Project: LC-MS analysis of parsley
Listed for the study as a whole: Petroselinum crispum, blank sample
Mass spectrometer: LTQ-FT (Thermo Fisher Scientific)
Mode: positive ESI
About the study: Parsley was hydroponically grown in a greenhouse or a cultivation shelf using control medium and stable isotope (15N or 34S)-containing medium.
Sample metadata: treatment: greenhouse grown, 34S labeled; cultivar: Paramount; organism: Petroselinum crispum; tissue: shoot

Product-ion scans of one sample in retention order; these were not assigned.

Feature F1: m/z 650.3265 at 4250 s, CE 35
mz,intensity
225.0588,12
317.0765,8
329.1904,10
341.2695,13
375.2386,80
401.3223,8
418.2950,9
520.5613,8
521.2087,100
575.3023,13

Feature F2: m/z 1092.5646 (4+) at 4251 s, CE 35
mz,intensity
1059.1456,100
1143.0957,69
1191.9459,50
1220.9392,23
1313.7258,85
1353.1520,20
1362.5966,91
1393.0220,60
1411.5771,34
1713.9176,25

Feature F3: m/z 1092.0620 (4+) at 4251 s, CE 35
mz,intensity
878.7316,14
929.3036,33
929.9043,24
1058.8903,52
1063.7185,16
1073.2424,17
1142.8630,20
1157.6729,15
1279.8368,15
1362.4889,100

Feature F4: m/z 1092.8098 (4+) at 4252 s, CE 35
mz,intensity
1022.1166,16
1022.7991,19
1059.1637,100
1105.7521,21
1143.2520,26
1192.0984,15
1221.6270,20
1313.8450,18
1362.7278,51
1411.9003,20

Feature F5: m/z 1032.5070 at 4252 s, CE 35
mz,intensity
705.4373,4
723.3854,43
777.2985,2
795.4602,3
834.3489,4
852.3895,14
868.8318,3
870.3838,100
885.2885,7
1014.4423,3

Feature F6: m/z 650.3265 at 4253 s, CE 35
mz,intensity
225.0979,10
329.1207,16
341.3140,9
375.2806,57
401.3267,9
418.1734,16
453.1905,6
504.3636,6
521.2496,100
575.2637,9

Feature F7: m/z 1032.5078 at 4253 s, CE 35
mz,intensity
705.5713,4
723.3984,50
741.2529,4
834.4594,3
851.8140,3
852.4423,16
870.4180,100
885.3107,10
948.3439,2
1014.2129,5

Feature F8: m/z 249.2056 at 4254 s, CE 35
mz,intensity
114.9957,36
116.9484,16
133.0101,4
173.1038,100
174.9245,12
188.9159,4
193.1491,4
203.1095,4
221.2525,3
231.1389,21

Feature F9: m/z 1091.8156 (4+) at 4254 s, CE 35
mz,intensity
1022.3389,50
1059.0153,100
1059.8884,39
1143.5881,53
1192.6307,18
1221.1987,44
1279.9397,22
1362.8759,94
1392.6427,22
1411.7268,39

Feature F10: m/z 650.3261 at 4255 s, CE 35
mz,intensity
317.0024,8
329.1985,13
333.2396,6
341.2109,16
375.2363,51
401.4052,11
418.0370,14
446.1761,12
504.2687,6
521.2184,100

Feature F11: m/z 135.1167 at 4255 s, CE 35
mz,intensity
78.9917,3
92.9254,30
106.9779,100
118.9933,12

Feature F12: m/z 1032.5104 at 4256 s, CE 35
mz,intensity
620.4332,4
705.4113,6
723.3383,42
741.0265,3
795.3571,3
852.4629,19
869.8271,13
870.4933,100
885.3453,7
1014.5681,3

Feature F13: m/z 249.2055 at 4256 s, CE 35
mz,intensity
100.8821,10
116.9580,15
173.0787,100
175.0411,7
189.0458,4
191.0332,2
220.9143,3
228.2370,3
230.9728,22

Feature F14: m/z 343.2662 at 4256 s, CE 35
mz,intensity
307.2619,4
314.3550,24
315.3689,8
325.2582,100

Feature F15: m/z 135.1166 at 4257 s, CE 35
mz,intensity
92.9324,32
106.9499,100
118.9577,11

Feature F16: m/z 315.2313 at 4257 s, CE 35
mz,intensity
173.1060,9
203.0841,6
225.2044,6
255.1991,16
265.2051,42
269.2313,8
283.1818,100
287.3233,8
297.3011,48
298.0880,5

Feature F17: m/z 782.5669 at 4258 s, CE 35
mz,intensity
249.1437,44
329.1824,39
502.5817,41
504.3781,46
520.1600,58
620.6064,49
652.0655,100
749.1369,42
765.8384,75
766.4944,43

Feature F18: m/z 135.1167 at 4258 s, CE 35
mz,intensity
78.9411,2
92.9163,30
106.9836,100
118.9191,12

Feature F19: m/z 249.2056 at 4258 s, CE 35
mz,intensity
100.9946,6
114.9692,38
116.9698,14
173.0162,100
174.9578,7
193.1557,3
231.0540,16

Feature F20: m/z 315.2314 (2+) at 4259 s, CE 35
mz,intensity
173.0810,9
241.2303,6
255.2458,19
265.2253,40
269.2091,9
283.1635,100
286.3676,19
287.3240,11
296.3283,40
297.2153,63

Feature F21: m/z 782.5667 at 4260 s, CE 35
mz,intensity
239.8862,49
365.0084,39
403.2754,42
453.0771,47
503.3835,72
504.2448,40
522.2238,44
622.0455,90
738.6241,100
766.2909,52

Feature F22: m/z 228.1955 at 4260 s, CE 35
mz,intensity
95.0259,5
97.0277,4
109.1154,4
133.0620,3
147.0011,3
151.1657,5
175.1588,64
186.9031,2
193.0946,100
211.1270,60

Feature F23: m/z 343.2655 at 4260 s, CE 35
mz,intensity
307.2705,5
314.3694,25
325.3061,100

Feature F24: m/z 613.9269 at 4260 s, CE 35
mz,intensity
287.2100,46
301.0977,26
399.4483,19
414.3843,16
541.8479,15
568.5179,18
577.3325,29
581.4014,22
595.2713,100
596.4067,29

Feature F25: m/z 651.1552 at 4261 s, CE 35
mz,intensity
271.0700,100
272.1319,93
404.2202,4
434.1862,5
519.0835,26
520.1804,89
521.5641,5
522.3205,6
566.1309,7
634.2035,5

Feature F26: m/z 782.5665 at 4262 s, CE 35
mz,intensity
350.6616,81
504.3354,63
520.2066,100
521.2849,49
622.3006,64
635.9603,42
672.6146,69
693.8095,55
749.5739,61
766.5165,53

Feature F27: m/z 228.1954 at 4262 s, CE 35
mz,intensity
95.0258,4
97.0217,4
109.0348,4
133.0334,3
147.1420,3
151.1687,4
175.1707,58
193.1287,100
210.1408,43
211.1277,66

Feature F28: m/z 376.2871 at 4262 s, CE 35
mz,intensity
164.0446,25
240.1088,21
254.9951,17
303.2036,23
310.0999,18
313.1725,48
341.2072,42
357.6902,78
358.3499,100
359.1938,43

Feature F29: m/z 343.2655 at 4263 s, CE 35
mz,intensity
307.2714,4
315.3421,6
325.3074,100

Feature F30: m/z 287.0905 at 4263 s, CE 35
mz,intensity
203.0051,100
268.3021,4
269.1915,3

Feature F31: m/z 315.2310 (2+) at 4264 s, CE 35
mz,intensity
173.1275,8
223.2278,6
255.1341,15
265.2057,38
269.0930,7
283.2795,100
286.3542,30
287.2507,9
296.4632,46
297.2841,54

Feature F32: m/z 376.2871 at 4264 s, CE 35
mz,intensity
218.8021,33
265.1451,28
289.1299,33
313.2658,74
319.0912,28
319.9604,61
333.0415,29
340.9158,42
358.1306,77
358.9194,100

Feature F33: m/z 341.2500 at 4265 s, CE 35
mz,intensity
135.0509,3
147.0175,3
149.1497,3
247.1284,3
283.1743,3
295.1919,4
305.2974,4
323.2361,100

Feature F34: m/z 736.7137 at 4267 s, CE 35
mz,intensity
271.0002,40
295.0927,50
412.3527,36
465.4644,53
470.2488,27
478.3165,29
508.1021,32
604.8992,30
633.0460,28
718.5345,100

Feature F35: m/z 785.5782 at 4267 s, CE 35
mz,intensity
254.8170,33
371.3760,44
456.5486,54
477.1319,37
479.2856,49
503.6849,45
623.7842,68
653.5490,100
751.1947,35
767.3281,99

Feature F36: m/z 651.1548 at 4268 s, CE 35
mz,intensity
271.0347,100
433.1281,4
475.1219,3
519.1730,58
565.0731,3

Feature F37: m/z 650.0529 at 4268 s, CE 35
mz,intensity
271.0023,14
425.2170,25
437.1286,100
453.2161,73
465.3671,15
520.2833,18
524.5667,14
590.4502,18
631.4911,25
632.3056,25

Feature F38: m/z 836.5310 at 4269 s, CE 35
mz,intensity
313.3493,80
335.3821,60
541.2720,61
563.0581,44
573.3672,87
591.2815,100
783.5297,39
801.5785,60
818.7637,63
819.4384,97

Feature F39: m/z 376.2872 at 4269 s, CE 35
mz,intensity
123.0340,18
146.1894,16
293.2169,43
313.2865,58
327.1904,28
334.3179,24
340.9479,22
344.0517,15
358.1601,100
359.2368,72

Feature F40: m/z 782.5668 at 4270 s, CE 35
mz,intensity
502.3842,100
520.4409,73
595.4067,8
599.4223,25
602.6021,12
608.3924,7
645.8757,7
722.6072,14
763.5854,10
764.5734,7

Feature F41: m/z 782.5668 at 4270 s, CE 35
mz,intensity
226.1890,4
403.3107,21
502.3932,100
518.9716,5
520.2930,33
521.3346,20
603.3738,6
621.5090,7
724.1960,5
753.3257,12

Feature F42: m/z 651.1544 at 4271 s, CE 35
mz,intensity
271.1277,100
403.2298,2
433.1006,3
475.2059,4
519.0995,67
565.1090,6
633.1917,2

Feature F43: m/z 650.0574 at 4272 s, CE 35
mz,intensity
426.3358,17
437.3197,100
438.4155,29
453.3356,45
454.3982,10
465.3382,20
521.3399,19
579.0143,11
631.2742,15
632.1531,14

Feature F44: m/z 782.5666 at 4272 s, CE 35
mz,intensity
502.4316,100
518.3441,7
520.4667,42
566.2493,7
620.4315,10
624.6824,8
684.4881,7
745.8068,9
763.4711,8
764.6263,31

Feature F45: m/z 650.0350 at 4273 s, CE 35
mz,intensity
271.1339,12
375.2534,15
425.3199,29
437.2441,100
438.2141,23
453.2448,83
454.3428,10
465.3851,26
575.0435,10
631.2015,35

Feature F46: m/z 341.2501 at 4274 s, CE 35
mz,intensity
134.9383,2
148.9974,2
247.3037,4
283.2599,2
299.2460,3
305.1597,5
323.2088,100

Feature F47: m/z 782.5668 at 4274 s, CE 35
mz,intensity
269.1816,9
502.4610,100
519.9377,12
520.5409,57
599.4554,15
607.8840,12
620.3386,16
622.6281,12
700.8327,12
764.4028,25

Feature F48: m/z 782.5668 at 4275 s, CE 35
mz,intensity
311.1333,10
403.2824,28
455.5439,10
502.4392,100
503.4226,28
520.4471,43
603.4855,13
651.2722,9
726.9944,12
765.5404,19

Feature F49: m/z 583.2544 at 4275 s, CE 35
mz,intensity
280.1768,9
304.1841,15
402.2274,100
403.2048,14
510.2468,9
539.4146,10
555.3281,16
565.2786,28
566.2894,8
568.3531,13

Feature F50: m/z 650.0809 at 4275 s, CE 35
mz,intensity
271.3098,6
425.2767,23
426.3976,8
437.2525,100
438.1720,13
453.2104,44
465.2892,23
466.3309,7
631.5211,14
632.5784,16

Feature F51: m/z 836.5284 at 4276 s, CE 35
mz,intensity
313.3550,74
335.3444,69
541.3503,51
563.3848,27
573.5369,73
591.5388,34
747.4050,18
801.3551,55
818.4472,46
819.2982,100

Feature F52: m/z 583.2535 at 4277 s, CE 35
mz,intensity
280.2220,8
304.1622,17
402.2633,100
403.3074,9
510.4069,6
539.3437,12
555.3646,16
565.2466,25
566.3390,9
568.2927,8

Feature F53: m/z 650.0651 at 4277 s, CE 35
mz,intensity
399.1426,13
425.2915,65
426.3215,28
437.1354,97
438.2722,38
453.4458,100
465.2933,23
527.0699,18
626.8852,16
631.0937,15

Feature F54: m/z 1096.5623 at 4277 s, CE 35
mz,intensity
683.3003,6
771.2688,3
772.4940,53
796.5255,3
880.4346,5
898.5576,6
916.3291,3
934.2858,100
1060.2886,4
1078.4739,2

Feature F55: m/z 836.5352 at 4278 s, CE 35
mz,intensity
313.2382,75
335.2849,47
427.3634,11
541.3087,34
563.3023,24
573.3934,100
591.2744,53
765.6122,11
801.2981,41
819.1671,99

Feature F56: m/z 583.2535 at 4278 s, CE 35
mz,intensity
280.2327,9
304.1947,22
402.2540,100
403.2590,55
404.2458,9
539.3243,11
555.3079,16
556.3528,9
565.2712,24
566.3316,20

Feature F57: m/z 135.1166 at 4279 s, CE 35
mz,intensity
92.9732,30
106.9739,100
118.9971,10

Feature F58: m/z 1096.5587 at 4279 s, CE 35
mz,intensity
683.3643,6
754.4958,3
772.3806,73
796.5499,6
880.4384,7
898.4581,9
916.3517,4
933.8340,20
934.4519,100
1060.2642,5

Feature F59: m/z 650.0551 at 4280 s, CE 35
mz,intensity
425.2638,50
426.2283,18
437.1860,100
438.3130,20
453.3277,34
454.4763,18
461.3594,11
465.3185,29
614.5359,13
631.6218,17

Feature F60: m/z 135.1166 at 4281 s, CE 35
mz,intensity
78.9507,2
92.9562,28
106.9231,100
119.0966,11

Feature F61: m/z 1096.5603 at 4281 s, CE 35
mz,intensity
754.4767,5
771.5551,8
772.4739,65
796.4998,5
880.2273,4
898.5416,9
916.5634,4
933.6810,12
934.3909,100
1060.4254,7

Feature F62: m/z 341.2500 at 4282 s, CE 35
mz,intensity
123.1159,2
135.0244,4
161.0343,2
183.1229,2
209.0305,2
217.1650,2
295.1389,2
305.2344,4
323.3426,100

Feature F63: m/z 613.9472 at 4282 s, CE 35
mz,intensity
253.0981,42
445.2485,32
532.5967,45
537.7238,55
549.4313,40
567.5853,31
573.0646,33
587.2283,70
595.2848,70
596.3107,100

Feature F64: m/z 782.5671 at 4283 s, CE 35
mz,intensity
435.2783,34
501.4923,32
503.2807,100
520.0945,24
522.6183,43
544.7916,31
584.2570,36
604.3823,26
609.7957,63
766.2573,96

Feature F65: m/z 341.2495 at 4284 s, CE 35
mz,intensity
307.2059,4
314.3660,24
324.3491,16
325.3025,100

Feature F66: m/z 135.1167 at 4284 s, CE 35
mz,intensity
78.9502,2
92.9349,30
106.9612,100
118.9410,10

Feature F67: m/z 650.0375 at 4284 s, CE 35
mz,intensity
243.0000,12
391.2845,11
425.2692,50
426.3043,18
437.2666,100
438.4109,33
453.2706,60
454.4993,16
465.3944,41
631.3275,17

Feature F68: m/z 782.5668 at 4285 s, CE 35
mz,intensity
270.9788,24
404.2947,65
520.3423,88
522.5867,30
698.0855,53
703.4493,43
720.2031,30
753.9135,100
766.1431,46
766.7676,69

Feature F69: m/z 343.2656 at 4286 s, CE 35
mz,intensity
307.2520,4
314.3305,28
325.2480,100

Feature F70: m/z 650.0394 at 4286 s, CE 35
mz,intensity
425.2571,82
426.3139,11
437.2390,100
438.3068,21
453.4017,76
454.4569,11
465.2280,62
503.2220,14
589.5541,13
631.2387,26

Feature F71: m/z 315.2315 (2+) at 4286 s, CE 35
mz,intensity
173.1040,11
225.0322,10
255.1253,21
265.1801,35
269.0552,12
283.2558,100
286.3850,27
287.4474,14
296.5146,73
297.3732,66

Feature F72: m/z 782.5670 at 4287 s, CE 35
mz,intensity
321.3990,28
403.2980,37
503.6065,71
504.3748,32
521.4730,47
618.1364,69
643.7766,39
652.2126,30
766.4235,100
767.1597,87

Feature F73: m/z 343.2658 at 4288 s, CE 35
mz,intensity
307.2880,5
314.3578,24
325.3303,100

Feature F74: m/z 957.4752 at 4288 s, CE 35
mz,intensity
670.6177,3
672.3817,11
706.4471,15
777.3981,11
794.7443,13
795.4821,100
837.4073,4
903.5234,8
921.5578,7
939.3741,3

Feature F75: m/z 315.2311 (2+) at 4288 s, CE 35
mz,intensity
209.0716,7
255.2230,15
265.2720,37
269.2702,10
283.2580,100
286.4316,22
287.4200,13
296.5082,69
297.2852,60
300.2192,7

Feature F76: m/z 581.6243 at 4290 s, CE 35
mz,intensity
402.4627,3
417.0079,4
509.3748,21
521.3502,6
536.5937,5
537.3293,4
554.3992,4
563.2813,19
564.2703,5
567.3116,100

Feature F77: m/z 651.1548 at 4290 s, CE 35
mz,intensity
271.1086,85
272.1199,90
404.2010,4
433.0408,2
434.0436,9
476.3092,3
519.2527,31
520.2166,100
566.0822,7
634.3734,5

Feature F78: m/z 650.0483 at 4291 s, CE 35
mz,intensity
425.1664,70
426.2515,22
437.2687,100
438.3051,22
453.2646,62
454.3187,19
465.2305,43
519.0052,17
606.5652,13
631.3766,24

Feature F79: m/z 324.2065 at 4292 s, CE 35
mz,intensity
212.1385,3
268.1509,100

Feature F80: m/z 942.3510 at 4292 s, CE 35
mz,intensity
543.5331,11
658.1458,8
659.6093,12
711.7299,11
734.8465,15
762.5565,8
779.3964,84
780.4151,100
805.8465,10
912.3068,8

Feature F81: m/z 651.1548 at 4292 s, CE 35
mz,intensity
271.0626,86
272.1115,100
327.0189,4
386.2335,2
434.1955,6
475.1842,3
519.0585,29
520.0587,99
566.1351,9
633.4914,3

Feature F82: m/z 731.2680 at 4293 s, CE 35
mz,intensity
365.1987,41
413.1122,52
526.3829,48
582.6003,67
589.6414,48
656.4595,40
664.5877,37
694.9800,70
701.2463,35
713.2330,100

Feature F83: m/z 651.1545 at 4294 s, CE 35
mz,intensity
271.0069,100
433.1439,5
475.1011,3
519.0941,63
565.0538,5

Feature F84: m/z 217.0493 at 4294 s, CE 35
mz,intensity
161.0428,4
173.0578,13
188.9641,21
202.0007,100

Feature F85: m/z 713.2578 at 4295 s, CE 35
mz,intensity
247.2263,29
276.9305,29
313.0967,34
321.1274,35
341.2930,50
519.1931,100
600.5610,73
667.1180,43
677.3492,43
695.1769,73

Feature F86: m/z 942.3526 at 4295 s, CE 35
mz,intensity
541.4838,8
586.0911,7
630.6749,5
691.4239,14
762.5082,9
768.7222,8
779.3788,45
780.3658,100
798.0418,6
849.8861,7

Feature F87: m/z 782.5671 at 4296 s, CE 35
mz,intensity
401.2053,18
402.2786,13
502.4944,100
520.4648,56
565.8062,8
597.5797,9
650.3838,6
652.2961,7
737.3699,7
763.7646,6

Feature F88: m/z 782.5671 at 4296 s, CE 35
mz,intensity
271.1488,16
403.3541,24
495.6028,7
502.3989,100
503.5049,61
520.2429,78
521.5441,24
599.7210,10
651.0270,32
681.1745,7

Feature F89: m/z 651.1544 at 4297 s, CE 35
mz,intensity
271.0497,100
433.2292,5
501.0800,2
519.1927,67
565.0845,6

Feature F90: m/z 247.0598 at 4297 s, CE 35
mz,intensity
218.1413,3
232.0584,71
233.0393,100

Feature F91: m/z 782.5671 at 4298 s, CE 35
mz,intensity
484.1979,6
502.3915,100
520.4750,77
599.7158,6
641.5170,7
648.5494,7
667.7789,11
750.2516,5
763.7669,34
765.0003,7

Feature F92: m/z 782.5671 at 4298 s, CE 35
mz,intensity
271.1984,14
502.4243,100
503.4319,33
520.4442,60
521.3927,37
631.3679,10
645.3535,9
651.1584,19
697.3673,11
765.3885,17

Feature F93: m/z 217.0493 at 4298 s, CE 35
mz,intensity
161.0593,2
173.0233,13
188.9770,10
201.9748,100

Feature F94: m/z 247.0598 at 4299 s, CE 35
mz,intensity
217.1274,2
218.0633,3
232.0922,62
233.0639,100

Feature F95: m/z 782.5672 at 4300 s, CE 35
mz,intensity
401.1806,19
502.3809,100
520.3408,63
540.8621,6
599.6522,6
626.2238,7
646.3983,7
659.4304,6
750.1729,6
764.7725,8

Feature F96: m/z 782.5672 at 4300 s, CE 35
mz,intensity
502.4879,100
503.4521,49
520.8068,64
521.6031,13
599.4828,12
600.5396,13
651.2853,58
670.4766,13
694.5352,17
765.2538,35

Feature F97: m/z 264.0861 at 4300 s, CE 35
mz,intensity
99.9916,20
120.1351,19
123.1423,27
206.1861,28
235.9880,32
245.9913,100
247.1088,70
248.3134,21
249.2279,45
255.9861,31

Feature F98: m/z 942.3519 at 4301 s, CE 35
mz,intensity
519.1060,82
602.2474,42
640.6530,47
691.4885,28
694.2830,24
742.1641,46
780.4936,100
819.2396,32
822.6003,25
924.7554,40

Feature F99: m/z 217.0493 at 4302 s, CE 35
mz,intensity
161.0634,2
173.0117,14
174.0729,10
188.9600,3
189.9774,7
202.0194,100
202.9861,78

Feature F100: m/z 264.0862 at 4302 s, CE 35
mz,intensity
95.0497,24
123.0789,44
218.0209,78
221.1143,31
222.8393,21
236.2646,31
244.2744,43
245.1235,19
246.0977,100
247.1943,20
